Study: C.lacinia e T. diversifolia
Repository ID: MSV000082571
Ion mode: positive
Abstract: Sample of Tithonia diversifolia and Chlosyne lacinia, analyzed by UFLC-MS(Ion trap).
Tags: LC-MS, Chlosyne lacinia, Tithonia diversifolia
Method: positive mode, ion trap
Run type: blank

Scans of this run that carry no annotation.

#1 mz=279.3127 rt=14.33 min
ms2 = [(149.108, 67), (201.110, 11), (204.215, 3), (205.158, 24), (215.179, 2), (219.142, 100), (237.961, 4), (261.230, 6)]

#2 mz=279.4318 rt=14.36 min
ms2 = [(149.131, 41), (201.062, 5), (205.137, 26), (219.113, 100), (223.102, 6), (264.117, 3)]

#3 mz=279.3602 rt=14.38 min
ms2 = [(149.128, 58), (201.195, 12), (205.119, 37), (219.143, 100), (219.898, 2), (222.258, 3), (223.142, 3), (261.203, 3)]

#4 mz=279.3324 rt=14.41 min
ms2 = [(149.133, 61), (201.001, 7), (201.238, 12), (205.099, 24), (219.115, 100), (233.180, 3), (252.148, 4), (261.098, 3)]

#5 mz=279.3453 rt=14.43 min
ms2 = [(149.128, 56), (201.137, 8), (205.147, 42), (219.135, 100), (261.173, 4)]

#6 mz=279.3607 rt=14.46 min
ms2 = [(149.133, 56), (201.148, 16), (205.099, 17), (219.122, 100)]

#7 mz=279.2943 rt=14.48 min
ms2 = [(149.093, 85), (167.023, 5), (190.930, 5), (199.148, 7), (201.182, 47), (205.047, 48), (219.168, 100), (255.991, 2), (261.304, 4)]

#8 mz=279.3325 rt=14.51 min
ms2 = [(149.072, 31), (201.089, 17), (205.102, 22), (219.144, 100)]

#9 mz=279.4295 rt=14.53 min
ms2 = [(149.115, 58), (201.130, 13), (205.136, 38), (215.211, 3), (219.126, 100), (223.173, 7)]

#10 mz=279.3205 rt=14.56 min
ms2 = [(121.054, 2), (149.143, 45), (201.153, 20), (205.155, 26), (219.124, 100), (222.242, 2), (223.167, 3), (224.119, 6)]

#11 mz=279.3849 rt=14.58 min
ms2 = [(149.122, 67), (167.117, 4), (195.148, 3), (201.147, 20), (205.138, 42), (219.139, 100), (223.179, 3), (261.164, 3)]

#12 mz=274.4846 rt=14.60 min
ms2 = [(111.117, 75), (250.912, 100), (257.242, 11)]

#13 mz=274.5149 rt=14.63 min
ms2 = [(88.289, 25), (102.260, 39), (106.323, 8), (119.117, 4), (200.273, 2), (212.367, 7), (230.304, 9), (256.348, 100)]

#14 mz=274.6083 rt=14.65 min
ms2 = [(88.311, 10), (102.277, 12), (106.202, 17), (228.336, 5), (230.288, 13), (256.357, 100), (257.367, 6)]

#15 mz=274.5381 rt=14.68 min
ms2 = [(88.294, 17), (102.266, 32), (106.219, 19), (212.305, 2), (250.835, 3), (256.330, 100), (256.561, 4)]

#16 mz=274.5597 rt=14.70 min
ms2 = [(88.289, 10), (102.308, 13), (106.224, 10), (228.367, 2), (230.149, 3), (256.328, 100)]

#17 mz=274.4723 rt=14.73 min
ms2 = [(88.255, 17), (102.210, 24), (106.260, 13), (230.340, 4), (256.337, 100)]

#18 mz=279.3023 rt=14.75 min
ms2 = [(149.138, 50), (173.086, 4), (201.133, 12), (205.068, 47), (219.128, 100), (238.148, 7), (255.992, 3)]

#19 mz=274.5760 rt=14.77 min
ms2 = [(88.259, 18), (102.226, 28), (106.212, 9), (230.249, 3), (256.319, 100)]

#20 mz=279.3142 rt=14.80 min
ms2 = [(149.112, 86), (201.112, 32), (205.124, 43), (219.109, 100), (242.805, 4)]

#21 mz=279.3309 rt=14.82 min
ms2 = [(149.133, 66), (167.992, 3), (191.165, 5), (201.053, 10), (205.090, 33), (219.128, 100), (223.152, 3), (233.238, 3)]

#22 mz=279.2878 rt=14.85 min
ms2 = [(149.099, 50), (181.211, 3), (201.122, 12), (205.130, 41), (219.109, 100), (223.118, 4), (233.148, 3), (261.247, 5), (263.274, 5)]

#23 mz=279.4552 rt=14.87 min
ms2 = [(149.153, 50), (167.086, 2), (201.156, 22), (205.181, 19), (219.139, 100), (235.208, 4), (243.180, 4)]

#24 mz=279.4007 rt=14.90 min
ms2 = [(148.829, 6), (149.135, 60), (175.211, 4), (197.192, 2), (201.134, 11), (205.146, 37), (219.157, 100), (220.961, 3), (237.865, 3), (261.094, 2)]

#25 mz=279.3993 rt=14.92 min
ms2 = [(149.079, 59), (201.128, 16), (205.148, 26), (215.137, 8), (219.111, 100), (221.085, 2), (223.210, 2), (244.148, 3)]

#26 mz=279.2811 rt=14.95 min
ms2 = [(121.086, 3), (149.095, 100), (201.118, 17), (205.175, 68), (219.146, 57), (222.929, 4), (243.211, 4), (261.180, 4)]

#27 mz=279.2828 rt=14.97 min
ms2 = [(149.150, 67), (201.222, 13), (205.163, 49), (215.117, 5), (219.137, 100)]

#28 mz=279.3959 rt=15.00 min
ms2 = [(149.130, 56), (173.092, 3), (201.186, 11), (205.115, 32), (219.145, 100), (233.086, 3), (255.867, 3)]

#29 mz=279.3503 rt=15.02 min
ms2 = [(149.143, 79), (173.211, 4), (201.165, 10), (205.127, 39), (219.140, 100), (247.242, 3)]

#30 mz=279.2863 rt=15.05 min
ms2 = [(149.093, 43), (166.992, 2), (201.081, 14), (205.136, 30), (219.115, 100), (276.961, 3)]
